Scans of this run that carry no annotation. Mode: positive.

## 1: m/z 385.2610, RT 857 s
mass/charge	relative abundance
133.0620	100
243.1263	55
263.1876	53
292.0935	47
301.1061	53
317.1067	66
341.0103	47
385.2626	50

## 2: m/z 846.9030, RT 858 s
mass/charge	relative abundance
183.0650	32
371.0908	37
429.0889	37
549.1243	100
636.9734	31
648.4233	34
679.4625	34
680.4666	32
829.6053	31
829.8551	39
832.3602	34
846.8944	98

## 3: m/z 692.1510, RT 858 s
mass/charge	relative abundance
249.1155	6
293.2107	11
373.0878	6
433.0886	6
576.3697	8
591.5764	5
692.1586	100

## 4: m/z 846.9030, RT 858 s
mass/charge	relative abundance
173.1580	8
309.2773	5
355.0661	5
509.4536	8
555.3901	6
560.4730	5
570.5264	5
737.5156	5
846.9112	100

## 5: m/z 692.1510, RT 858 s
mass/charge	relative abundance
57.0671	3
107.9654	5
283.2945	5
377.1952	4
404.8768	5
405.0158	3
429.0905	5
438.4362	4
487.3397	8
506.3999	8
592.9615	5
692.1589	100

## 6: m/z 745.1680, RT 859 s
mass/charge	relative abundance
114.8933	30
394.0912	52
527.7914	48
529.3737	35
533.5331	30
633.4066	38
646.6647	100
656.8626	46
660.5245	29
672.5071	26
717.4858	26
727.6605	26
740.0016	32

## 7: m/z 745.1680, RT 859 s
mass/charge	relative abundance
115.0757	1
195.0025	1
399.8335	1
409.2505	1
458.9420	1
583.3068	1
663.9886	1
669.4139	1
718.5237	1
745.1750	100

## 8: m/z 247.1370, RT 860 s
mass/charge	relative abundance
79.0532	3
84.0651	3
107.0584	3
110.0727	3
124.0860	100
124.0938	25
125.0961	6
131.0706	7
141.0119	8
142.0163	3
145.0580	4
148.0881	19
158.1154	4
162.1033	3
188.1398	6
191.0077	27
201.0325	4
201.0526	10
207.0362	26

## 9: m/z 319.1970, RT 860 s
mass/charge	relative abundance
72.0414	8
72.0480	8
95.0546	16
100.0731	5
116.9993	10
147.0070	8
147.1276	8
188.0170	23
201.0475	39
219.0791	6
248.0629	7
279.0934	100
280.0938	6

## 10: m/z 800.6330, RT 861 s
mass/charge	relative abundance
175.1015	5
321.2162	4
379.8708	4
383.2425	5
442.3008	9
506.4701	9
733.9214	4
740.6990	4
744.8383	5
745.1801	4
751.6553	6
784.5658	10
800.6382	100

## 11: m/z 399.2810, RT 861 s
mass/charge	relative abundance
151.0796	83
192.1043	44
235.0837	23
238.1681	23
245.1445	24
254.1972	21
271.1604	28
315.9219	32
324.9821	21
324.9968	21
328.8195	100
343.0233	21
362.9588	21
384.1801	25

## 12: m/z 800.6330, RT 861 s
mass/charge	relative abundance
262.8275	7
341.0395	4
429.2943	9
509.3228	4
534.2714	8
699.5047	8
760.9929	4
765.7444	5
783.5457	8
800.6335	100

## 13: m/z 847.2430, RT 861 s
mass/charge	relative abundance
244.1022	10
268.1990	9
305.1758	7
311.3007	12
348.4086	6
371.0861	5
371.1030	38
431.1737	11
437.1955	5
445.1115	5
512.3442	5
612.9038	9
645.4945	7
689.5458	6
847.2360	100

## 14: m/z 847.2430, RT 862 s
mass/charge	relative abundance
109.1029	4
221.0895	4
252.1614	4
299.9683	5
355.0738	4
371.0918	4
375.2209	4
415.9737	7
445.1156	8
519.1519	4
521.5079	4
547.4638	4
558.6539	4
565.2028	5
670.9270	4
759.5233	4
829.5368	4
847.2358	100

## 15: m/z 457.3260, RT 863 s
mass/charge	relative abundance
135.0752	78
135.0824	62
168.0602	62
188.9938	66
211.0897	69
317.0690	56
401.2884	100
429.2066	94
454.1958	62

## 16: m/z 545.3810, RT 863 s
mass/charge	relative abundance
198.1267	77
249.1524	100
271.2077	80
295.2421	60
393.1321	66
440.9479	69
487.0640	57
500.2886	51
503.1941	51

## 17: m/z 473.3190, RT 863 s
mass/charge	relative abundance
162.9964	30
255.2050	27
273.0981	25
305.1592	21
347.2499	18
390.9680	24
401.2715	30
415.2038	47
465.4250	20
473.3238	100

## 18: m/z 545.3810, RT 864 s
mass/charge	relative abundance
90.0948	20
172.1120	16
184.9856	17
317.2109	23
440.2981	100
444.2730	52
472.4661	18
473.3275	52
500.1831	23
528.2748	17
528.4594	23
535.1204	21
535.3982	16

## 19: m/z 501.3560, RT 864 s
mass/charge	relative abundance
207.0612	28
277.1645	33
281.0477	21
295.1673	100
295.1894	27
299.0541	28
313.0971	61
459.4960	24

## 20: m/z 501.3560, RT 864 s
mass/charge	relative abundance
91.0520	40
124.0919	35
135.0798	79
157.0634	35
181.0580	38
187.1463	58
277.1609	46
277.2225	42
295.1767	98
295.1891	100
322.6842	38
419.2273	40
484.2900	56

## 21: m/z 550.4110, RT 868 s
mass/charge	relative abundance
255.2310	52
283.1210	60
299.2426	33
365.1012	47
365.1606	30
371.0486	30
413.3318	100
511.3609	57
523.2368	32
533.4319	32

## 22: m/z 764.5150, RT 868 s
mass/charge	relative abundance
215.0689	6
284.8944	6
359.2194	8
428.9346	7
554.5921	8
643.2366	21
650.3963	7
682.9506	10
702.3227	8
745.1793	6
746.1960	23
760.9242	6
764.5168	100

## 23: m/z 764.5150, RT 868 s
mass/charge	relative abundance
107.9739	14
217.1043	6
233.2078	5
283.1686	6
379.1767	7
467.4690	5
520.3390	5
550.2772	7
718.4846	5
719.1702	8
719.4969	6
750.4661	7
764.5150	100

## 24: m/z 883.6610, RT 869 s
mass/charge	relative abundance
140.0611	9
485.3036	8
542.6721	16
633.2248	10
755.6146	8
771.4735	13
800.7203	28
865.5807	11
883.6519	100

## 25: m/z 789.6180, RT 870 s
mass/charge	relative abundance
197.0836	6
315.1435	8
491.2880	5
505.3604	9
532.3552	5
562.3519	6
695.6754	6
724.1614	4
748.9818	4
789.6138	100

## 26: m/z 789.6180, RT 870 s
mass/charge	relative abundance
107.9656	45
309.1288	43
401.0631	33
519.8552	31
578.0031	33
626.3967	34
637.3942	34
705.0106	36
708.9822	100
744.8975	50

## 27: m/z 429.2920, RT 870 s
mass/charge	relative abundance
100.1110	83
147.0652	100
177.0844	50
181.0488	50
203.0260	56
212.1096	64
215.1082	67
235.1384	61
285.0866	50
287.1537	75
383.0569	64

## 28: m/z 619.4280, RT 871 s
mass/charge	relative abundance
135.0839	100
139.0379	58
139.1107	65
151.0921	58
321.0608	61
341.3322	90
353.0648	77
354.3325	74
379.2553	71
460.3268	100
528.3540	81

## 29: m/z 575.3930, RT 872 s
mass/charge	relative abundance
129.0600	98
238.9406	33
239.2284	54
289.0737	37
295.2353	91
303.1670	54
357.0031	41
371.1413	44
382.0191	33
555.6866	100

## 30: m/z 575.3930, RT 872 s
mass/charge	relative abundance
219.0991	17
301.2800	17
417.3607	17
467.7998	24
534.4375	20
565.2427	16
575.3859	100

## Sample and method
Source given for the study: cover crops
Preparation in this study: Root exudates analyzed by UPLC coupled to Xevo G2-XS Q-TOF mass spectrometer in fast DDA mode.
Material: root exudate
Dataset: CoverCrop RootExudates LCMS/MS DDA
